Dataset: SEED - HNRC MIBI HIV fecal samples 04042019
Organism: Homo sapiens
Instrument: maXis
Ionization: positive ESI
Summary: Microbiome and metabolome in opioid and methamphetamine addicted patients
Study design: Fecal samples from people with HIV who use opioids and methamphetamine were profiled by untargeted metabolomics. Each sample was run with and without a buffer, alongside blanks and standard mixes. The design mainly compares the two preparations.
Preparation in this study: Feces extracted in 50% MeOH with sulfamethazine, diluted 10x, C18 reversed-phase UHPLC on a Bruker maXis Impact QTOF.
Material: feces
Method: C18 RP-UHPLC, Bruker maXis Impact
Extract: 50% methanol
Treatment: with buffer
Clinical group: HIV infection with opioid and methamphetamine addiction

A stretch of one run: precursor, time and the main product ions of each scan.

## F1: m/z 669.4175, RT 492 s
# m/e|Relative (%)
669.4152|100
667.4061|16
667.9054|4

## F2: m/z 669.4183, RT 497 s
# m/e|Relative (%)
669.4190|100
667.9005|4

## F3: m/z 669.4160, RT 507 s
# m/e|Relative (%)
669.4188|100
234.1964|3
196.8635|3

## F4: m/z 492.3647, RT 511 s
# m/e|Relative (%)
492.3654|100
292.1884|38
421.3304|24
293.1941|8
403.3158|7
112.0389|6
423.3370|6
142.0662|6

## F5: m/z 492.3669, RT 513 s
# m/e|Relative (%)
492.3660|100
292.1888|51
293.1929|12
421.3327|11
184.8896|7
403.3207|6
112.0331|6

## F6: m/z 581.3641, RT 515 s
# m/e|Relative (%)
581.3666|100
299.1380|11
159.1043|4
579.3651|3
226.8791|3
216.9226|2

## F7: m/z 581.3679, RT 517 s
# m/e|Relative (%)
581.3663|100
299.1427|7
314.1712|3

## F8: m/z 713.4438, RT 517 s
# m/e|Relative (%)
713.4470|100
711.4368|13
514.3634|8
254.2124|4
711.9352|4

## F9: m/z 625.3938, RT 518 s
# m/e|Relative (%)
622.0284|100
623.0327|23
540.0068|12
625.3928|7
477.9894|5
558.0182|5
393.9721|4
475.9944|3
455.9902|3
413.9798|3
541.0090|2
331.9538|2

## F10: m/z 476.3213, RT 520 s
# m/e|Relative (%)
458.3083|100
459.3146|27
184.8932|10
460.3082|9
251.0457|7
363.1652|6
194.0319|6

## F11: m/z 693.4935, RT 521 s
# m/e|Relative (%)
693.4904|100
690.9249|9
690.4324|8
691.4305|5
89.0592|4
691.9282|3

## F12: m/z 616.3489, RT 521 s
# m/e|Relative (%)
540.0085|100
616.3420|49
475.9955|44
477.9901|36
558.0187|22
393.9686|18
413.9786|17
457.9864|16
415.9744|16
331.9576|15
455.9738|15
411.9818|12

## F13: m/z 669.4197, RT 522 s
# m/e|Relative (%)
669.4181|100
667.4313|5
254.2154|4
568.8524|3

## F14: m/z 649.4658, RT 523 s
# m/e|Relative (%)
649.4650|100
646.8994|12
646.3963|10
647.3942|8
254.2173|3
546.8409|3
268.2765|3
226.2540|3
133.0888|3
547.8447|2
647.4532|2
255.2153|2
242.8525|2
277.2165|2

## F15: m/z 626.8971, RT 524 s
# m/e|Relative (%)
625.3934|100
626.8969|87
624.0352|54
624.3896|19
623.0286|15
624.8876|10
524.8145|6
525.3250|6
625.0399|5
623.8986|5
233.1878|4
623.3788|3
541.0164|3
298.2378|3
542.0077|3
625.2827|3
560.0319|2

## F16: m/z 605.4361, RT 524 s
# m/e|Relative (%)
605.4370|100
602.3687|13
602.8738|6
603.3746|6
121.0702|5
277.2219|4
502.8130|4
298.2402|2

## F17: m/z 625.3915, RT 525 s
# m/e|Relative (%)
622.0281|100
623.0312|28
540.0068|12
625.3891|7
477.9897|5
558.0154|4
393.9694|3
455.9879|3
475.9913|3
541.0101|2

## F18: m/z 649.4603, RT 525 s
# m/e|Relative (%)
649.4648|100
646.3981|31
646.8900|13
233.1902|9
647.3964|7
128.9593|6
647.8982|6
268.2744|5

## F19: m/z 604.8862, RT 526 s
# m/e|Relative (%)
604.8839|100
602.8725|12
602.3711|10
502.8091|6
603.3768|4
503.3100|4
277.2137|4
298.2422|4
254.2138|4
601.8836|3
478.2800|3
601.3768|2
184.8919|2
549.8243|2
128.9555|2

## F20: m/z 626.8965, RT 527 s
# m/e|Relative (%)
625.3917|100
624.0319|44
626.8998|29
623.0309|19
625.0399|12
624.8870|8
624.3777|7
542.0091|5
623.8878|4
233.1906|3
623.3820|3
216.9235|2
560.0372|2

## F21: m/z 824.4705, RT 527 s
# m/e|Relative (%)
824.4738|100
792.4739|7
277.2187|6
822.5540|5
792.9678|5
233.1931|4
821.5640|4
821.9952|3
793.4727|3
801.4940|2
822.4847|2
758.4858|2
802.5049|2
133.0872|2
625.3873|2
451.2323|1

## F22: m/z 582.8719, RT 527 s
# m/e|Relative (%)
581.3650|100
582.8712|97
580.3567|12
580.8577|8
480.7986|6
481.2964|4
298.2339|4
254.2126|3
481.8246|2
233.1910|2
558.0125|2
299.1341|2
128.9523|2

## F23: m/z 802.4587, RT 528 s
# m/e|Relative (%)
802.4586|100
770.9647|5
770.4608|4
799.9827|4
800.4789|3
233.1942|3
277.2166|2
147.0792|2
713.4369|2
133.0877|2
165.0941|2
278.2162|1
121.0653|1
771.4742|1
758.4700|1
757.4638|1
175.1335|1
89.0625|1
715.4437|1
669.4266|1
799.5284|1
714.4310|1
87.0457|1
407.2017|1
797.6158|1

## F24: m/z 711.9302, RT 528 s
# m/e|Relative (%)
711.9294|100
407.2024|4
675.3851|3
708.9509|3
709.4759|3
355.2164|3
242.8598|2
233.1897|2
115.0750|2
147.0811|2

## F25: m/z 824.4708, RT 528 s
# m/e|Relative (%)
824.4728|100
780.9425|14
781.4542|13
780.4497|13
233.1923|7
792.4714|6
822.5029|6
792.9785|5
821.5732|5
147.0789|4
89.0613|4
277.2205|4
117.0906|4
781.9484|4
234.1942|4
582.8813|3

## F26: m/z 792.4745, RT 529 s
# m/e|Relative (%)
792.4745|100
790.5583|33
789.5594|31
789.4387|13
748.9523|12
748.4454|9
277.2138|7
133.0834|7
713.4456|7
146.0977|7
233.1858|7
175.1345|6
415.2824|5
389.2531|5
407.2162|5
177.1098|4
121.0629|4
788.9246|4
102.0690|4

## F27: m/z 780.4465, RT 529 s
# m/e|Relative (%)
780.4459|100
233.1905|4
277.2161|3
778.4541|3
748.4466|3
777.9576|3
748.9580|3
757.4792|2
713.4507|2
777.5203|2
121.0672|1
758.4788|1
778.5331|1
147.0829|1
177.1124|1
234.1918|1
133.0885|1
117.0930|1
495.2512|1
714.4427|1
625.3953|1
669.4216|1
451.2275|1
407.2034|1
165.0932|1
749.4490|1
651.4058|1
581.3798|1
89.0618|1
278.2231|1

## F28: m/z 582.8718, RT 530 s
# m/e|Relative (%)
581.3657|100
582.8724|77
580.8571|7
481.3000|6
580.3528|5
480.7999|4
299.1392|4
298.2413|3
254.2144|3
580.5402|3
277.2100|2
121.0682|2

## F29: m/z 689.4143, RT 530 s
# m/e|Relative (%)
689.4162|100
277.2154|3
686.9441|3
121.0649|2
233.1916|2
687.4371|2
209.1196|2
659.4052|2
311.1865|2
495.2557|2
355.2160|1
147.0823|1
407.2063|1
451.2344|1
660.9146|1
329.2450|1
87.0453|1

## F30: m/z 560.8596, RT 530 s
# m/e|Relative (%)
560.8583|100
458.7814|5
558.3547|5
459.2806|5
298.2403|4
558.8479|3
559.1265|2
254.2182|2
329.2473|2

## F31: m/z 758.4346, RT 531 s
# m/e|Relative (%)
758.4323|100
233.1915|5
726.9375|3
726.4385|3
713.4427|3
756.4409|2
277.2184|2
669.4129|2
755.9509|2
133.0861|1
714.4518|1
147.0812|1
727.4406|1
234.1939|1
651.4106|1
451.2310|1
121.0655|1
670.4135|1
363.1823|1
271.1573|1
407.2122|1
149.0958|1
493.3146|1
581.3600|1
165.0907|1
625.4001|1
243.1249|1
177.1249|1
184.0784|1
89.0621|1

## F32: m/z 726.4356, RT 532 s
# m/e|Relative (%)
726.4339|100
277.2180|3
451.2355|2
233.1899|2
724.4570|2
407.2014|2
165.0932|2
121.0657|1
713.4443|1
147.0828|1
714.4470|1
495.2598|1
131.0730|1
210.1202|1
723.9540|1
177.1144|1
149.0985|1
303.2336|1
669.3971|1
326.2043|1
557.3096|1
133.0897|1

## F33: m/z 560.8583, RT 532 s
# m/e|Relative (%)
560.8566|100
558.3481|6
559.1307|6
184.8892|4
559.3487|4
120.9982|3
90.9775|3

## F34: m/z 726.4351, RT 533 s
# m/e|Relative (%)
726.4335|100
713.4482|7
277.2193|6
233.1906|4
451.2330|4
495.2572|4
121.0652|3
669.4121|3
645.3920|3
724.4711|3
722.8947|3
714.4484|3
723.4096|2
407.2049|2
682.9247|2
723.9567|2
645.8956|2
177.1122|2
133.0859|2
319.2216|2

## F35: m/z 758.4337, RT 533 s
# m/e|Relative (%)
758.4340|100
714.4025|7
714.9088|7
715.4120|5
726.4465|5
726.9308|4
233.1907|4
277.2184|4
713.4614|3
549.2958|3
755.9512|3
184.0701|3
715.9084|3
87.0462|3
133.0905|3
756.4354|3
727.4384|2
451.2288|2
645.3823|2
177.1118|2
645.8931|2
537.3264|2
431.2818|2
669.4135|2
234.1930|1

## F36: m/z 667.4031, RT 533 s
# m/e|Relative (%)
667.4001|100
524.5056|10
277.2188|9
240.2692|9
233.1919|7
637.3909|6
333.2016|5
193.1234|5
184.8915|5

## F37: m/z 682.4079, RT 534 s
# m/e|Relative (%)
682.4086|100
233.1905|3
277.2139|3
121.0646|3
451.2293|2
407.2015|2
645.8877|2
165.0923|2
203.1160|1
363.1806|1
495.2567|1
623.3802|1
679.9268|1
234.1922|1
147.0798|1
668.5614|1
645.3865|1
225.1350|1
131.0708|1
493.3064|1
680.4348|1
679.4115|1

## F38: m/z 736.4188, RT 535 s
# m/e|Relative (%)
736.4209|100
277.2161|9
233.1903|6
704.4271|5
704.9296|5
692.8990|5
133.0865|4
692.3939|3
705.4238|3
177.1142|2
713.4388|2
321.2436|2
278.2237|2
734.4127|2
625.3848|2
705.9375|2
693.3929|2
87.0470|2
226.2564|2
733.5025|2
733.9150|2
121.0690|2
623.3726|2
147.0807|2
714.4510|2
537.3505|1
670.4053|1
581.3640|1
669.4236|1
209.1166|1

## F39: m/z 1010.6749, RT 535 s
# m/e|Relative (%)
1010.6754|100
254.2123|3
255.2142|1
990.6985|1
989.6911|1
1006.6510|1
1007.6522|1

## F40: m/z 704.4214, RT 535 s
# m/e|Relative (%)
704.4205|100
669.4103|5
277.2162|5
702.3842|3
701.3888|3
623.3798|3
660.3944|3
121.0693|2
667.4120|2
407.2066|2
701.9462|2
